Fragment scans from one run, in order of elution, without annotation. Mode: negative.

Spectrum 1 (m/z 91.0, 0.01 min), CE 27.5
59.0(10)
70.9(7)
88.9(3)
90.9(100)

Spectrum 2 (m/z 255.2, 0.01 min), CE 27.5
154.9(6)
171.2(8)
197.2(6)
210.9(7)
215.0(5)
216.6(13)
227.9(11)
236.0(13)
236.9(100)
237.8(29)
238.6(9)
245.8(41)
246.6(10)
255.2(36)

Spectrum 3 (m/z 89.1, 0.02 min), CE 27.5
88.9(100)

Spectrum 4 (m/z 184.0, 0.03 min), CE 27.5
69.1(12)
89.1(96)
96.9(5)
101.0(19)
109.0(15)
110.4(9)
125.1(17)
127.1(11)
132.7(6)
139.0(100)
140.1(9)
141.0(74)
155.0(14)
164.7(69)
166.2(6)
167.0(46)
168.0(11)
175.0(7)

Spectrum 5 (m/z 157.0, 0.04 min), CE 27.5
112.1(1)
112.9(8)
114.1(1)
129.1(1)
138.1(1)
139.1(3)
157.1(100)

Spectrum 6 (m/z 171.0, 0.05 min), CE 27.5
123.2(1)
125.1(2)
126.1(3)
127.1(26)
143.3(1)
152.0(1)
153.1(13)
154.2(2)
171.0(100)

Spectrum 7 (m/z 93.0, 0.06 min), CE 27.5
92.9(100)

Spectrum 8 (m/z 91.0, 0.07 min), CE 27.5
59.0(7)
71.0(8)
89.0(4)
90.9(100)

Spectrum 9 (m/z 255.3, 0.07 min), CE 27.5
157.1(4)
182.4(9)
211.3(11)
225.6(5)
235.6(5)
236.8(100)
238.1(14)
246.2(5)
255.1(25)

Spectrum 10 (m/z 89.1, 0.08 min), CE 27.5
88.1(7)
88.9(100)

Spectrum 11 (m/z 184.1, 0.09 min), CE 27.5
56.8(7)
71.8(6)
89.0(38)
92.1(8)
93.0(5)
101.1(21)
109.0(7)
113.0(24)
123.0(6)
125.0(16)
139.1(100)
139.8(10)
140.9(31)
147.1(8)
154.9(8)
164.9(38)
165.9(36)
175.2(16)

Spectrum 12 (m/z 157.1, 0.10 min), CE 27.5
101.0(3)
110.8(1)
112.2(2)
113.0(13)
129.1(1)
138.0(1)
139.1(7)
157.1(100)

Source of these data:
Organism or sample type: Rattus norvegicus
Mass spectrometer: Thermo Q Exactive Orbitrap
Method: negative mode, reversed phase C18-PFP
Material: brain tissue
Sample: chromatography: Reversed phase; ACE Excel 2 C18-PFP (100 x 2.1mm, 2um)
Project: Cocaine administration and withdrawal
Repository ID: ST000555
